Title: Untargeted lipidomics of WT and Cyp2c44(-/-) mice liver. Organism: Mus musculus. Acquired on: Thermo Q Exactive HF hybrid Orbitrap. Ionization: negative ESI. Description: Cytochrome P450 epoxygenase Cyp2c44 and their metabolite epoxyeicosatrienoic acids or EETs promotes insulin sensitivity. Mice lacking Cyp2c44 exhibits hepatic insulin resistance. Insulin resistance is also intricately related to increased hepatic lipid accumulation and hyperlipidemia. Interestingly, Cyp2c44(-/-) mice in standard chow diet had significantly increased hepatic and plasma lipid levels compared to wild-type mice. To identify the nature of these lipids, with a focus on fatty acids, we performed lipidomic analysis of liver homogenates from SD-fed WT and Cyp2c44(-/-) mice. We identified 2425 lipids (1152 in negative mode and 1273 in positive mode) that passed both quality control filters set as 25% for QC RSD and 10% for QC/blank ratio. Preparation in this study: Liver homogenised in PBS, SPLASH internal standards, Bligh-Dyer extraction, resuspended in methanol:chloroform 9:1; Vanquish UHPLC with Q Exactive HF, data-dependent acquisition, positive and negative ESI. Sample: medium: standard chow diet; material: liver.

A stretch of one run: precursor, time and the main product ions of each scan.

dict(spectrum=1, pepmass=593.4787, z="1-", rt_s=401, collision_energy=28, peakList=[
    (593.4838,100),
    (549.4916,10),
    (57.0348,9),
    (575.4695,7),
    (59.0140,7),
    (87.0088,6),
    (531.4786,5),
    (212.9492,4),
    (97.0664,4),
    (255.2341,4),
    (73.0289,4),
    (381.3400,3),
    (423.3870,3),
    (99.0457,3),
    (65.9419,3),
    (283.2654,3),
    (505.4982,3),
    (535.4383,2)
])

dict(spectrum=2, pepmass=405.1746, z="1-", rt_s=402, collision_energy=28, peakList=[
    (405.1743,100),
    (116.9289,49),
    (99.9262,40),
    (80.9650,31),
    (100.9338,19),
    (84.9388,9),
    (255.2335,7),
    (115.9209,6),
    (387.1658,4),
    (59.0140,3),
    (149.0608,3),
    (401.1432,3),
    (87.0088,2),
    (57.0347,2),
    (294.0583,2)
])

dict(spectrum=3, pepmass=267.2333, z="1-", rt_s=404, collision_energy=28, peakList=[
    (267.2332,100),
    (252.0904,1)
])

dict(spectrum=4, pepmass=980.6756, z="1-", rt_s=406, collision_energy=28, peakList=[
    (464.3149,100),
    (196.0383,18),
    (78.9587,11),
    (267.2694,9),
    (465.3183,8),
    (140.0122,8)
])

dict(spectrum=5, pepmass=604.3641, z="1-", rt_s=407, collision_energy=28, peakList=[
    (61.9882,100)
])

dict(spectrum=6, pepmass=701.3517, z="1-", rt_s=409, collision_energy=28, peakList=[
    (100.9339,100),
    (158.9758,92),
    (115.9211,60),
    (61.9882,13),
    (159.0301,5)
])

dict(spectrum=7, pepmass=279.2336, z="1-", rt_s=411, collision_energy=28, peakList=[
    (279.2334,100),
    (69.8065,1)
])

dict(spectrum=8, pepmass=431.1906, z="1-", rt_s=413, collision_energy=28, peakList=[
    (431.1890,100),
    (99.9262,93),
    (116.9289,69),
    (100.9338,27),
    (115.9211,15),
    (84.9387,8),
    (87.0087,8),
    (281.2495,5),
    (413.1806,5),
    (427.1574,4)
])

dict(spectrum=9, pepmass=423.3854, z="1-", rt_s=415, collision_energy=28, peakList=[
    (423.3855,100),
    (255.2327,1)
])

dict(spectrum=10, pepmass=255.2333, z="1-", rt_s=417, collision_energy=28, peakList=[
    (255.2333,100),
    (255.1691,1),
    (255.3144,1),
    (255.1831,1),
    (255.2983,1)
])

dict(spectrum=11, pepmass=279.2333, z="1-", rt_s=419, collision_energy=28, peakList=[
    (279.2333,100),
    (279.1610,2)
])

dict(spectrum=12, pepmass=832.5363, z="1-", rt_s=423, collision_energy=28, peakList=[
    (347.2599,100),
    (281.2493,75),
    (798.5308,73),
    (311.2966,52),
    (319.2284,48),
    (253.2175,47),
    (536.3732,38),
    (255.2335,32),
    (772.5123,22),
    (365.2706,16),
    (140.0122,13),
    (283.2650,12),
    (78.9586,11),
    (291.1973,11),
    (799.5337,11),
    (209.1190,9),
    (348.2644,7),
    (224.0701,7)
])

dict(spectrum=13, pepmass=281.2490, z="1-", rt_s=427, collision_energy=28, peakList=[
    (281.2491,100),
    (214.3632,1)
])

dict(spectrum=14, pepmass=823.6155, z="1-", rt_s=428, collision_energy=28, peakList=[
    (465.3048,100),
    (96.9604,17),
    (466.3080,10)
])

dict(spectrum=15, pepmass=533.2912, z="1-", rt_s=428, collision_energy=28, peakList=[
    (465.3047,100),
    (96.9604,31),
    (533.2927,30),
    (337.3123,12),
    (466.3084,9)
])

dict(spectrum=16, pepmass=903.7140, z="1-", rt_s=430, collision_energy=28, peakList=[
    (465.3044,100),
    (96.9604,16),
    (466.3073,13),
    (843.5483,4)
])

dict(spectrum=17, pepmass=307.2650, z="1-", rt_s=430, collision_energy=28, peakList=[
    (307.2651,100),
    (307.1986,1),
    (307.3513,1),
    (307.3316,1)
])

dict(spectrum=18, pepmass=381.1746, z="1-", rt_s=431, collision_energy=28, peakList=[
    (381.1762,100),
    (116.9289,69),
    (99.9261,30),
    (100.9339,17),
    (84.9386,11),
    (115.9207,6),
    (73.0288,5),
    (337.3116,5),
    (59.0141,4),
    (337.1863,4),
    (57.0347,3)
])

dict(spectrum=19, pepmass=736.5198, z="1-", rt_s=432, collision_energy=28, peakList=[
    (736.5204,100),
    (81.8352,3),
    (81.8414,1),
    (184.1242,1)
])

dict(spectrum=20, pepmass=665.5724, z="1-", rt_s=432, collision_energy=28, peakList=[
    (307.2651,100),
    (308.2682,7)
])

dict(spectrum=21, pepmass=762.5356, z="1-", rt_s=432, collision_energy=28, peakList=[
    (762.5356,100),
    (255.2333,2),
    (480.2794,1),
    (279.2338,1),
    (59.0141,1),
    (281.2492,1),
    (124.0076,1),
    (303.2328,1),
    (295.2284,1)
])

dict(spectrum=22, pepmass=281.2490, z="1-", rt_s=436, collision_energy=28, peakList=[
    (281.2491,100),
    (70.3106,1)
])

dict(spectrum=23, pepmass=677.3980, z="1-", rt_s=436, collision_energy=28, peakList=[
    (78.9587,100),
    (677.3982,61),
    (357.0901,39),
    (96.9699,17)
])

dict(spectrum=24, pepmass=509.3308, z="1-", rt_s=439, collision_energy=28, peakList=[
    (509.3308,100),
    (79.9570,49),
    (423.3851,21),
    (243.0337,9),
    (463.4538,7),
    (163.0769,6),
    (451.4175,6),
    (80.9648,4),
    (312.3022,4),
    (59.0141,3),
    (491.4448,3),
    (57.0347,2),
    (73.0288,2)
])

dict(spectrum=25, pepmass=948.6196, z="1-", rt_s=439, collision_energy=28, peakList=[
    (347.2599,100),
    (868.6097,77),
    (281.2492,72),
    (783.5198,50),
    (152.9961,31),
    (78.9587,25),
    (809.5341,15),
    (869.6130,14),
    (125.0011,14),
    (379.2862,13),
    (365.2698,12),
    (854.5932,8),
    (784.5202,8),
    (445.2719,7),
    (361.2749,7),
    (348.2624,7),
    (810.5382,6),
    (417.2425,6)
])

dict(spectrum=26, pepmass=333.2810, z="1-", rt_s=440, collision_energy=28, peakList=[
    (333.2808,100),
    (87.0088,3),
    (61.9881,2),
    (300.9580,2),
    (57.0347,1),
    (113.0609,1),
    (59.0141,1),
    (297.0978,1),
    (82.9221,1),
    (188.9244,1)
])

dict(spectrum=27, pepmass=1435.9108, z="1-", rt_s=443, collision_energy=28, peakList=[
    (865.5036,100),
    (327.2338,20),
    (283.2439,14),
    (866.5052,12),
    (300.9554,6)
])

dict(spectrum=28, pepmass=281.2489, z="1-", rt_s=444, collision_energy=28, peakList=[
    (281.2491,100),
    (281.3242,1),
    (281.1779,1),
    (281.1481,1)
])

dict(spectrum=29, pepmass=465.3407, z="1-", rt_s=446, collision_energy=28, peakList=[
    (465.3434,100),
    (96.9603,3),
    (78.9588,1),
    (337.1879,1)
])

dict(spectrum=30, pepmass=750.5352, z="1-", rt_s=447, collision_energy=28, peakList=[
    (750.5358,100),
    (283.2642,3),
    (213.0220,2),
    (212.9971,2),
    (300.9490,2),
    (300.9823,2),
    (57.0347,1),
    (139.0077,1),
    (308.3798,1),
    (99.0456,1)
])

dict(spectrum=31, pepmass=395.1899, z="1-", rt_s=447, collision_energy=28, peakList=[
    (395.1906,100),
    (116.9290,50),
    (99.9261,17),
    (100.9339,10),
    (84.9385,7),
    (115.9209,5),
    (383.1913,3),
    (351.2004,3),
    (59.0141,2),
    (73.0285,2)
])

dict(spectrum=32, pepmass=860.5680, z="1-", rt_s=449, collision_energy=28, peakList=[
    (347.2600,100),
    (826.5623,55),
    (281.2492,51),
    (365.2704,16),
    (860.5675,11),
    (827.5656,10),
    (348.2637,7),
    (78.9588,7),
    (140.0120,6),
    (293.2126,4)
])

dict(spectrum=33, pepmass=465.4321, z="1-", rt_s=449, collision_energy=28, peakList=[
    (465.4299,100),
    (96.9602,1),
    (300.9708,1),
    (61.9881,1)
])

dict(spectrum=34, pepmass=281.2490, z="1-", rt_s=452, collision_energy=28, peakList=[
    (281.2490,100),
    (281.1740,1),
    (281.3062,1),
    (281.3213,1)
])

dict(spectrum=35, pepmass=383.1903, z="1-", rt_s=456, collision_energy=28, peakList=[
    (383.1908,100),
    (116.9289,38),
    (99.9261,13),
    (73.0288,12),
    (337.3493,11),
    (100.9338,10),
    (84.9385,5),
    (59.0142,5),
    (115.9212,4),
    (339.2018,3),
    (321.1915,2),
    (371.1903,2)
])

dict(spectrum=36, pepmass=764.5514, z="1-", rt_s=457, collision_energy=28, peakList=[
    (764.5518,100),
    (84.9501,3),
    (84.9565,1),
    (61.9881,1),
    (59.0141,1),
    (255.2338,1),
    (191.1517,1),
    (191.1317,1),
    (304.2373,1),
    (283.2660,1),
    (300.9852,1),
    (303.2338,1)
])

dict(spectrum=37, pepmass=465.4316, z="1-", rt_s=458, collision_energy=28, peakList=[
    (465.4318,100),
    (96.9603,1)
])

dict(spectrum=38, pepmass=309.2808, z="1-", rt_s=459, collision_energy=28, peakList=[
    (309.2808,100),
    (309.1740,1),
    (309.3650,1),
    (309.3483,1),
    (309.1937,1),
    (307.9337,1)
])

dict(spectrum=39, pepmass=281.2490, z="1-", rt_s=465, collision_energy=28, peakList=[
    (281.2491,100),
    (212.8082,2)
])

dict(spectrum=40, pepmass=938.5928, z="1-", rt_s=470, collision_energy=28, peakList=[
    (878.5724,100),
    (327.2337,32),
    (879.5737,20),
    (283.2433,16),
    (568.3414,13),
    (78.9587,8),
    (938.5839,7),
    (550.3321,5),
    (168.0438,5)
])

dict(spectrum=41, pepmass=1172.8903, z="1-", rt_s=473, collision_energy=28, peakList=[
    (574.4513,100),
    (575.4537,11)
])

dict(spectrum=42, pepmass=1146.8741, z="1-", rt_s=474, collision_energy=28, peakList=[
    (574.4512,100),
    (575.4532,11)
])

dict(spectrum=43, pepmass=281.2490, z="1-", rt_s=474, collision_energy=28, peakList=[
    (281.2491,100),
    (281.3205,1)
])

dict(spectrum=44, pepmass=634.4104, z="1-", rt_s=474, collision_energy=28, peakList=[
    (61.9882,100),
    (277.1220,4)
])

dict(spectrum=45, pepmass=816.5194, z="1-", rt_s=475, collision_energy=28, peakList=[
    (816.5201,100),
    (281.2491,97),
    (279.2336,51),
    (152.9963,41),
    (301.2180,34),
    (303.2329,27),
    (78.9588,19),
    (417.2412,15),
    (300.9570,8),
    (257.2276,8),
    (415.2279,8),
    (194.0229,7),
    (282.2529,6),
    (59.0142,6),
    (255.2337,5),
    (250.0489,5),
    (756.5284,5)
])

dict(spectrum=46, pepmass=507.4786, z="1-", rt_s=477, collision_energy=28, peakList=[
    (507.4789,100),
    (56.3870,3),
    (56.3906,1),
    (126.8670,1)
])

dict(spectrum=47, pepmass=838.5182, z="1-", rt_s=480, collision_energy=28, peakList=[
    (788.5262,100),
    (253.2177,70),
    (379.2863,62),
    (327.2343,48),
    (279.2334,38),
    (303.2333,26),
    (789.5268,23),
    (283.2402,19),
    (778.5336,14),
    (78.9586,14),
    (212.8768,13),
    (168.0427,12),
    (281.2480,11),
    (61.9881,8),
    (347.2592,7),
    (304.2342,6),
    (224.0682,6),
    (300.9521,5)
])

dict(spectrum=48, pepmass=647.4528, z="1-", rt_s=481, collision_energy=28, peakList=[
    (647.4514,100),
    (185.1547,54),
    (300.9515,43),
    (186.1585,25),
    (281.2502,13),
    (635.3645,13),
    (291.1394,13),
    (158.1733,12),
    (58.0228,12)
])

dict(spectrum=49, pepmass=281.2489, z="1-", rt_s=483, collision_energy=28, peakList=[
    (281.2491,100),
    (70.3107,1)
])

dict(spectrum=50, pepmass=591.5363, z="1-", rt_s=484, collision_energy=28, peakList=[
    (591.5435,100),
    (367.3595,15),
    (547.5477,11),
    (529.5355,9),
    (573.5258,7),
    (549.5234,4),
    (217.2740,2),
    (542.7487,2),
    (56.0850,2),
    (77.0798,1)
])

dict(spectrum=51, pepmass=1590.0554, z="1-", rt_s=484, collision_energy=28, peakList=[
    (760.4935,100),
    (253.2175,36),
    (327.2337,17),
    (283.2435,10),
    (761.4963,8)
])

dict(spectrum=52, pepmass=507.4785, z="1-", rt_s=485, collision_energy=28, peakList=[
    (507.4790,100),
    (300.9707,2),
    (126.8665,1),
    (126.8780,1)
])

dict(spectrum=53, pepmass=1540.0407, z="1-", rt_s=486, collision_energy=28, peakList=[
    (760.4937,100),
    (761.4966,99),
    (253.2176,57),
    (327.2335,25),
    (283.2436,16),
    (254.2209,12),
    (328.2365,9),
    (140.0119,8),
    (450.2625,6),
    (762.4999,6),
    (196.0380,6),
    (279.2331,5),
    (284.2467,5)
])

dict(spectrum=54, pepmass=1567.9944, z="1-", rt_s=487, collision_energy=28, peakList=[
    (806.4989,100),
    (255.2332,98),
    (152.9961,39),
    (391.2262,17),
    (787.5118,13),
    (327.2338,13),
    (719.4675,11),
    (807.5013,11),
    (279.2334,10),
    (786.5074,10),
    (409.2363,10),
    (761.4982,9),
    (760.4942,9),
    (788.5154,7),
    (253.2172,6),
    (283.2417,6),
    (762.4988,5),
    (300.9573,5)
])

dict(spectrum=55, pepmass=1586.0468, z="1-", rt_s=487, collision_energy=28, peakList=[
    (255.2332,100),
    (806.4989,65),
    (807.5023,62),
    (152.9961,45),
    (256.2366,23),
    (391.2264,18),
    (409.2372,10),
    (719.4686,9),
    (327.2330,8),
    (720.4677,6),
    (392.2298,5),
    (808.5045,4)
])

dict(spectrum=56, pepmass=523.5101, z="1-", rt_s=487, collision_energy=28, peakList=[
    (523.5110,100),
    (300.9503,2),
    (130.8858,1),
    (135.8960,1),
    (217.9542,1),
    (50.9942,1)
])

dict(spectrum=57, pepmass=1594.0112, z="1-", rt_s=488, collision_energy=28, peakList=[
    (255.2332,100),
    (787.5125,93),
    (788.5154,80),
    (806.4993,73),
    (807.5026,64),
    (279.2333,53),
    (152.9960,44),
    (786.5088,42),
    (280.2370,32),
    (789.5172,28),
    (327.2329,25),
    (256.2365,22),
    (328.2362,17),
    (391.2258,16),
    (283.2426,13),
    (719.4698,10),
    (281.2402,8),
    (409.2357,8)
])

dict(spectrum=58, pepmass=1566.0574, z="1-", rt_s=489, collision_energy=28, peakList=[
    (786.5085,100),
    (279.2331,38),
    (760.4936,32),
    (327.2335,23),
    (253.2172,14),
    (283.2433,13),
    (787.5110,10),
    (303.2333,9),
    (140.0122,5),
    (1566.0448,4),
    (196.0384,4)
])

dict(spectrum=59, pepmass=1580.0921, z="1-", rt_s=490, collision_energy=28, peakList=[
    (279.2332,100),
    (764.5247,48),
    (740.5240,45),
    (824.5459,38),
    (253.2176,36),
    (800.5452,36),
    (255.2330,35),
    (301.2177,29),
    (790.5394,10),
    (303.2333,8),
    (714.5066,8),
    (257.2280,7),
    (850.5624,7),
    (168.0432,7),
    (774.5312,6),
    (224.0692,5),
    (825.5471,4),
    (765.5213,4)
])

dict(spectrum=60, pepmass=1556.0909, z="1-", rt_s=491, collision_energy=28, peakList=[
    (279.2333,100),
    (740.5243,58),
    (800.5457,49),
    (253.2173,40),
    (280.2371,7),
    (801.5503,6),
    (741.5269,5)
])

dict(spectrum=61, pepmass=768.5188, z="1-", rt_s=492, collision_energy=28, peakList=[
    (255.2332,100),
    (279.2334,94),
    (768.5197,59),
    (152.9961,28),
    (391.2267,22),
    (280.2368,11),
    (78.9586,11),
    (256.2362,7),
    (194.0229,5),
    (303.2349,5),
    (415.2249,4)
])

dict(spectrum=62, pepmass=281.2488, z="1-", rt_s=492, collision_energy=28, peakList=[
    (281.2490,100),
    (70.3107,1)
])

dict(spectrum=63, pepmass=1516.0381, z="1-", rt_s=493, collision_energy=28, peakList=[
    (736.4933,100),
    (303.2336,53),
    (253.2173,41),
    (760.4938,34),
    (255.2336,11),
    (737.4987,8),
    (1516.0460,6),
    (140.0117,5),
    (259.2428,5)
])

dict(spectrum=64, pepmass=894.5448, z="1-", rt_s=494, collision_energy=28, peakList=[
    (112.9860,100),
    (68.9949,23),
    (279.2338,6)
])

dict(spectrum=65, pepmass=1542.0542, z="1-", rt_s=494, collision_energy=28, peakList=[
    (760.4931,100),
    (255.2331,35),
    (736.4937,14),
    (761.4960,14),
    (303.2336,12),
    (786.5110,11),
    (281.2249,11),
    (762.5074,11),
    (253.2173,8),
    (279.2330,5),
    (325.2180,5),
    (140.0119,4),
    (1542.0411,4),
    (196.0387,4)
])

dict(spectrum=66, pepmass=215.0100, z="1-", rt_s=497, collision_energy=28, peakList=[
    (215.0101,100),
    (153.1288,3),
    (171.1034,3),
    (59.0140,2),
    (73.0289,2),
    (153.0923,1),
    (125.0973,1)
])

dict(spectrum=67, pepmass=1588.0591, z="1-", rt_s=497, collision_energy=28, peakList=[
    (782.4980,100),
    (255.2331,83),
    (152.9961,33),
    (303.2336,16),
    (391.2258,16),
    (409.2372,10),
    (695.4628,8),
    (783.5034,6),
    (1422.7097,5)
])

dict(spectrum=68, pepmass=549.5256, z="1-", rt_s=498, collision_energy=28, peakList=[
    (549.5262,100),
    (300.9511,3),
    (61.0589,3),
    (61.0627,1),
    (233.9653,1)
])

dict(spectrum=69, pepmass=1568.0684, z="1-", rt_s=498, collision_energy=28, peakList=[
    (762.5090,100),
    (281.2491,26),
    (301.2181,22),
    (303.2336,20),
    (279.2331,16),
    (736.4932,10),
    (763.5082,7),
    (255.2331,5),
    (257.2271,5),
    (1568.0823,5)
])

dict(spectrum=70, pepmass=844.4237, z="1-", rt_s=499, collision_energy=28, peakList=[
    (283.2663,100),
    (152.9961,31),
    (327.2330,24),
    (419.2582,16),
    (78.9587,13),
    (212.8076,7),
    (194.0231,6)
])

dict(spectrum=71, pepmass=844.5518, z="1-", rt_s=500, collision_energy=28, peakList=[
    (844.5516,100),
    (283.2663,98),
    (152.9961,30),
    (327.2337,25),
    (419.2579,18),
    (78.9587,14),
    (194.0226,7),
    (284.2707,6)
])

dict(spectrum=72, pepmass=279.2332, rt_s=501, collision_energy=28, peakList=[
    (279.2333,100),
    (69.8070,1)
])

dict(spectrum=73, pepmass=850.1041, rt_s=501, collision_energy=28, peakList=[
    (790.5410,100),
    (255.2333,67),
    (327.2338,34),
    (283.2433,19),
    (480.3094,6),
    (168.0436,6),
    (224.0694,5),
    (229.1971,4)
])

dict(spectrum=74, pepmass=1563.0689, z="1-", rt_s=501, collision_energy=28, peakList=[
    (300.9732,100),
    (255.2322,40),
    (790.5409,36),
    (850.5584,21),
    (758.5018,18),
    (881.9628,14),
    (779.5355,14),
    (725.7853,14),
    (555.2676,14),
    (340.4621,13),
    (279.2345,13),
    (439.7424,12),
    (418.1624,12)
])
